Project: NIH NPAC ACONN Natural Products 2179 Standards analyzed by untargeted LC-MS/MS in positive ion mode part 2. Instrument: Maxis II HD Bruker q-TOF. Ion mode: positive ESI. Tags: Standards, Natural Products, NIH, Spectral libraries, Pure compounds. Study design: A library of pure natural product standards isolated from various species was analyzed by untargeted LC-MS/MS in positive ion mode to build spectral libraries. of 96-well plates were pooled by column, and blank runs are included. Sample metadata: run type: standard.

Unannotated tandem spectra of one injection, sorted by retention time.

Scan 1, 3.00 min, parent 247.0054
ProductMz;INTENSITY
90.903;18
97.008;6
103.981;3
108.913;6
110.910;2
123.008;5
125.000;11
125.973;3
126.925;7
138.936;3
139.002;3
140.995;20
143.012;38
143.986;18
145.016;3
153.895;36
153.974;3
159.008;56
168.917;53
168.992;25
169.985;4
171.906;61
172.996;3
183.121;6
185.005;5
186.929;100
187.003;58
187.928;6
189.917;24
190.910;3
191.909;5
201.126;3
204.008;3
204.919;3
204.941;4
238.037;4

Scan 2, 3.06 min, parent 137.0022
ProductMz;INTENSITY
69.985;3
76.998;7
77.987;19
78.992;3
79.021;5
86.003;35
86.994;45
87.043;2
88.000;8
90.995;4
95.009;100
95.999;49
96.026;3
97.002;9
102.950;4
103.912;3
104.014;57
108.009;3
108.995;3
116.004;5
117.002;3
118.995;2
120.965;3
125.012;10

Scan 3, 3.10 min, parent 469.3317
ProductMz;INTENSITY
83.064;20
107.084;73
109.101;32
119.088;26
121.049;18
121.103;23
133.098;39
135.117;91
145.101;46
147.116;52
149.134;21
161.135;30
163.149;29
169.104;21
173.099;19
173.133;51
187.151;52
189.162;100
191.176;38
192.964;19
201.164;31
203.180;45
215.141;27
233.151;22
255.165;16
261.150;16
273.200;22
301.194;19
309.263;19
327.241;19
329.210;27
423.326;65
424.320;16
425.362;20
441.341;16
451.319;39

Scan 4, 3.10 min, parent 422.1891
ProductMz;INTENSITY
79.022;8
83.050;10
93.071;20
98.974;53
105.033;10
105.070;20
116.985;25
121.099;14
131.082;9
137.134;14
147.081;9
152.990;17
153.009;33
159.007;11
159.122;16
171.117;8
176.989;100
178.999;8
188.032;11
188.113;18
194.999;48
199.155;9
203.182;13
213.010;17
225.162;11
237.010;39
243.904;11
255.010;37
261.186;10
287.203;13
311.209;8
312.170;16
324.099;8
357.142;11
363.129;12
379.080;9

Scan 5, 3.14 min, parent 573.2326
ProductMz;INTENSITY
93.071;14
117.073;20
119.082;15
133.107;19
159.080;16
170.073;18
172.092;14
183.079;15
197.093;25
199.077;18
201.097;17
211.072;19
213.087;16
215.108;15
253.124;24
262.102;16
271.127;15
281.132;21
287.142;14
301.115;18
305.153;19
315.133;16
316.155;22
357.151;28
403.157;24
417.171;15
431.150;23
435.187;16
445.169;32
449.153;30
463.163;33
481.191;29
523.202;100
524.213;20
541.172;24
541.212;92

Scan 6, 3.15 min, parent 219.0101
ProductMz;INTENSITY
78.998;4
88.995;4
99.002;5
100.005;5
103.062;3
108.958;4
108.990;4
110.986;3
111.007;3
116.000;3
121.003;3
122.986;3
125.973;6
129.065;3
129.970;4
134.937;4
137.937;3
140.959;4
140.997;19
141.989;3
143.983;26
144.975;2
145.970;2
150.951;17
151.966;2
158.955;7
159.008;100
160.018;4
161.176;4
161.997;3
162.978;4
168.950;4
176.973;4
200.999;23
219.007;19

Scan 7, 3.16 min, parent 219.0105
ProductMz;INTENSITY
80.995;3
92.973;3
97.990;3
99.003;19
101.006;4
120.943;4
120.987;3
124.965;4
125.975;13
127.969;5
134.957;9
140.996;30
143.930;11
143.984;44
144.038;2
145.978;11
147.080;4
150.950;4
152.969;8
158.951;3
159.008;100
160.012;4
160.950;4
161.985;4
163.976;4
168.959;4
191.015;3
196.957;5
201.000;4
203.090;3
203.991;4
219.008;3

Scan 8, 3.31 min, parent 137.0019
ProductMz;INTENSITY
72.932;6
77.992;6
78.032;3
86.003;43
86.992;100
87.930;4
88.944;3
95.009;88
95.999;13
99.999;7
100.980;3
101.000;7
104.012;45
104.994;4
107.003;5
115.997;24
116.146;2
116.993;5
125.011;11

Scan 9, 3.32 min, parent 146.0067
ProductMz;INTENSITY
77.985;42
82.011;10
84.080;12
86.992;39
90.916;6
95.008;100
104.016;32
107.993;23
116.004;13
119.926;12
125.014;19
131.047;9

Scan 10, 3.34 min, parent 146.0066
ProductMz;INTENSITY
71.006;9
71.957;14
72.934;22
77.000;45
86.976;21
86.992;60
90.947;14
91.948;21
95.008;100
95.999;17
99.005;15
104.017;94
106.996;29
115.980;31
116.912;15
118.003;16
126.003;19

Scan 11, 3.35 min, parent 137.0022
ProductMz;INTENSITY
76.997;3
77.892;3
77.973;5
77.986;14
82.972;2
86.005;13
86.992;100
87.998;3
92.061;3
94.984;2
95.010;71
95.045;2
95.999;39
97.001;4
100.983;3
102.950;4
104.015;34
106.998;4
116.005;6
116.996;4
120.986;3

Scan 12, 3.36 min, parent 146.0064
ProductMz;INTENSITY
72.937;22
85.939;28
86.004;22
86.993;24
87.018;18
95.008;100
95.998;65
97.004;19
104.000;11
104.022;18
105.024;11
106.997;16
114.917;14
116.005;33
125.010;27
134.922;7

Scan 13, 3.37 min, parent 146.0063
ProductMz;INTENSITY
70.954;8
72.935;18
74.012;29
86.004;100
86.990;66
88.970;16
89.902;5
95.009;83
96.012;15
101.940;11
104.014;40
108.009;9
108.956;11
109.985;17
116.006;9
124.992;25
134.920;22
135.922;9

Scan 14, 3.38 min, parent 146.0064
ProductMz;INTENSITY
76.997;10
77.985;15
78.977;11
85.952;8
86.002;6
86.995;15
87.928;12
87.997;9
88.990;6
90.948;6
93.093;3
95.008;100
95.999;71
97.003;7
100.945;4
104.015;34
108.948;9
116.005;16
126.973;11
134.922;10

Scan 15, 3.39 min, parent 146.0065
ProductMz;INTENSITY
72.937;7
76.999;11
80.011;10
86.003;13
86.992;68
88.915;9
90.948;9
95.009;100
95.999;42
98.094;17
104.013;53
104.140;10
105.930;10
108.009;12
116.005;40
125.013;10
125.964;6
136.921;7

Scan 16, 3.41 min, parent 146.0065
ProductMz;INTENSITY
77.984;42
79.021;12
86.006;33
86.993;16
87.014;10
87.905;8
88.966;13
88.990;18
91.951;25
95.009;100
95.998;83
104.015;45
105.001;14
116.134;10
117.974;22
135.924;16

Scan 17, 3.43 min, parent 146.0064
ProductMz;INTENSITY
76.996;11
81.969;21
86.003;39
86.992;51
87.904;11
90.945;9
95.008;100
96.006;23
104.015;13
107.948;8
116.993;9
125.011;23
134.910;8

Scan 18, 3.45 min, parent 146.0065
ProductMz;INTENSITY
70.958;10
77.987;13
86.004;41
86.991;26
91.949;20
95.009;100
95.133;12
95.998;4
103.998;11
104.015;36
116.008;11
125.016;18
134.920;8
136.919;23
138.954;20

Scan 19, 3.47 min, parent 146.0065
ProductMz;INTENSITY
73.934;8
77.989;19
86.002;61
86.077;17
86.999;15
91.056;15
95.009;100
95.999;30
99.005;20
104.012;32
108.958;24
116.004;11
116.887;10
118.995;17
125.010;19
129.001;12
134.868;15
134.920;19
136.917;5
138.977;6
141.018;10

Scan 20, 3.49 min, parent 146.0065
ProductMz;INTENSITY
70.939;19
71.929;29
76.997;19
77.987;54
80.999;21
86.973;11
86.994;37
88.965;10
90.945;29
95.009;100
96.000;54
104.011;11
108.959;15
116.006;20
118.003;10
118.923;17
118.968;21
134.915;18
136.916;9

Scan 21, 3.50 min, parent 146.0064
ProductMz;INTENSITY
76.997;13
77.990;18
86.002;15
86.994;51
87.930;9
88.003;10
89.925;7
95.008;100
95.999;45
98.967;7
99.007;8
99.952;5
102.947;8
104.013;75
104.112;6
107.065;3
107.990;8
116.002;11
116.983;12
118.897;7
125.000;10
131.915;4
131.959;5
132.923;5
134.917;14
135.917;6

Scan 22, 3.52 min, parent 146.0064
ProductMz;INTENSITY
86.994;31
87.930;10
89.972;12
94.928;15
95.009;100
95.104;15
95.997;46
96.042;9
104.014;42
116.006;18
124.991;13
125.010;12

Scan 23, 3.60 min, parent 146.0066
ProductMz;INTENSITY
76.997;31
86.004;33
86.994;29
87.981;12
95.011;100
95.998;28
97.993;26
102.951;15
107.002;16
116.007;22
118.904;9
125.958;10
133.018;18
133.917;20
134.920;23
136.912;20
138.952;18

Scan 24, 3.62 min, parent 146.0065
ProductMz;INTENSITY
86.994;35
87.122;16
87.933;17
95.009;100
96.000;86
102.954;13
108.013;38
116.005;20
128.967;17
131.976;13

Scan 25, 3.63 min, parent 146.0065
ProductMz;INTENSITY
77.986;30
79.022;27
86.004;60
86.955;17
86.992;57
88.989;16
91.859;15
95.010;100
96.001;36
97.003;38
104.016;88
105.015;11
110.957;12
116.006;18
116.998;11
123.964;14
134.981;12
136.921;10
137.937;15

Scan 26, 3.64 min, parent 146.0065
ProductMz;INTENSITY
70.010;9
76.996;9
77.987;22
78.993;6
86.003;14
86.993;29
87.904;7
87.926;3
90.947;7
91.910;3
91.948;4
95.008;100
95.997;25
96.997;7
99.933;7
104.014;57
106.963;7
108.013;8
116.004;11
116.912;8
117.947;7
117.998;7
132.017;6
134.917;3
136.913;5

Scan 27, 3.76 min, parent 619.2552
ProductMz;INTENSITY
129.069;22
145.067;11
147.083;38
158.075;10
161.060;11
171.116;15
173.099;10
175.075;17
187.079;15
193.086;10
197.096;16
199.089;10
199.112;14
201.088;33
205.083;11
225.091;19
226.096;25
233.107;12
243.103;11
257.117;16
265.120;13
271.098;10
329.153;29
371.159;11
371.184;11
389.173;19
403.189;16
413.180;10
421.212;19
431.190;26
449.197;65
463.219;19
464.219;10
481.210;15
509.220;100
510.223;27

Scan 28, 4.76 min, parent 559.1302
ProductMz;INTENSITY
75.042;1
82.944;1
112.075;1
133.093;2
152.954;1
178.121;2
189.035;2
224.069;1
225.043;1
228.031;1
230.960;2
257.728;2
268.886;1
275.033;1
282.040;2
304.063;1
304.919;1
319.956;1
323.118;1
331.177;2
349.291;1
358.067;1
361.268;1
363.029;1
369.791;2
373.042;1
377.078;2
380.411;1
402.754;1
436.491;2
473.760;1
501.324;1
552.892;1
556.804;1
559.134;100

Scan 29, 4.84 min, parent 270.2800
ProductMz;INTENSITY
102.960;4
109.972;10
116.981;9
138.127;6
144.985;5
166.983;4
170.963;12
171.922;6
177.975;9
228.236;7
270.280;100

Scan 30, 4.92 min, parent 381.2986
ProductMz;INTENSITY
79.053;19
129.070;13
137.071;13
151.003;11
240.101;8
339.179;6
365.273;20
375.987;11
381.302;100

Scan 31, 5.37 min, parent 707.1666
ProductMz;INTENSITY
74.042;1
132.990;1
136.052;1
144.918;1
164.097;1
184.888;2
190.903;2
219.135;1
225.046;2
226.044;1
227.045;2
231.856;1
235.099;1
285.005;1
287.008;1
288.004;1
297.289;1
301.062;1
302.051;1
303.014;1
303.051;1
363.025;1
371.170;2
372.166;1
373.099;1
376.060;1
439.340;1
473.994;1
479.015;1
492.907;1
553.183;1
578.145;1
621.387;1
643.223;1
691.042;1
707.172;100

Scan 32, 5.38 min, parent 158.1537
ProductMz;INTENSITY
80.015;23
116.969;10
129.059;5
158.154;100

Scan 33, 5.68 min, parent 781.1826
ProductMz;INTENSITY
73.045;2
90.979;1
91.055;1
93.053;1
130.163;1
150.044;1
163.003;1
167.056;1
223.064;1
225.058;2
227.043;1
228.036;1
281.058;1
282.045;1
285.014;1
286.006;1
287.005;1
297.187;1
299.073;1
301.073;2
302.063;1
303.057;2
357.091;1
359.022;2
361.019;2
362.028;2
373.106;2
374.106;1
431.085;1
433.082;1
447.125;1
450.119;1
459.759;1
505.111;1
668.148;1
781.190;100

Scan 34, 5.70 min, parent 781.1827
ProductMz;INTENSITY
73.052;1
80.946;1
91.062;1
151.046;1
162.992;1
167.058;1
184.979;1
223.065;1
224.074;1
225.050;2
229.037;1
269.999;1
272.976;1
281.051;1
283.047;1
288.010;1
299.058;1
301.057;1
302.063;1
305.017;2
342.772;1
357.068;3
358.055;2
361.023;3
374.095;1
375.078;1
417.032;1
417.067;1
429.107;1
431.090;2
432.993;1
448.863;1
531.752;1
643.849;1
697.066;1
781.191;100

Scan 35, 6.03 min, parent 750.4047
ProductMz;INTENSITY
147.118;3
331.147;4
333.066;4
387.213;4
487.181;2
653.323;3
693.359;11
694.349;5
695.357;6
709.384;100
710.386;37
711.383;38
712.358;3

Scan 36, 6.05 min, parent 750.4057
ProductMz;INTENSITY
147.120;2
331.144;3
333.066;3
387.210;4
653.324;3
693.356;15
694.358;4
695.356;6
709.385;100
710.389;29
711.384;36
712.391;4

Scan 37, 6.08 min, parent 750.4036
ProductMz;INTENSITY
147.115;3
331.146;2
333.069;3
387.209;4
471.158;2
487.180;3
489.171;2
653.318;4
693.357;10
694.357;6
695.347;5
709.384;100
710.386;37
711.382;34
712.385;5

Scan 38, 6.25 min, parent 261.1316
ProductMz;INTENSITY
74.938;7
76.932;3
105.070;7
107.051;5
109.026;6
109.101;3
119.046;5
130.032;5
133.066;8
135.080;4
152.950;4
152.994;3
153.992;3
161.101;11
163.989;4
164.110;8
170.995;18
175.858;4
179.126;4
186.991;5
188.999;3
189.093;3
194.012;12
194.891;5
212.035;5
219.889;3
228.892;16
238.879;4
251.915;2
256.888;3
261.131;100

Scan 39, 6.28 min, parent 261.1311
ProductMz;INTENSITY
79.021;11
92.947;5
92.973;5
102.905;7
102.943;7
105.032;4
107.049;8
110.959;6
117.070;6
123.079;12
129.067;8
132.056;9
133.070;9
137.929;7
147.079;12
154.939;5
156.964;9
161.087;5
163.072;5
170.973;11
170.997;14
175.030;6
180.957;6
187.077;4
189.091;5
190.985;6
191.903;5
194.025;8
210.882;9
228.065;13
228.897;18
233.907;14
235.975;5
237.790;6
238.858;7
261.130;100

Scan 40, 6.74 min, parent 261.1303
ProductMz;INTENSITY
73.915;4
74.927;2
91.054;5
93.956;3
106.057;3
107.049;3
109.048;3
116.979;4
119.084;3
133.973;3
142.075;4
144.054;3
146.074;4
147.080;3
152.074;3
152.990;4
154.950;3
164.110;3
170.994;14
190.994;5
194.010;8
194.886;2
196.924;2
200.955;3
204.010;2
206.117;3
210.885;2
220.044;3
220.880;3
230.896;3
237.994;2
238.884;4
251.911;3
261.131;100
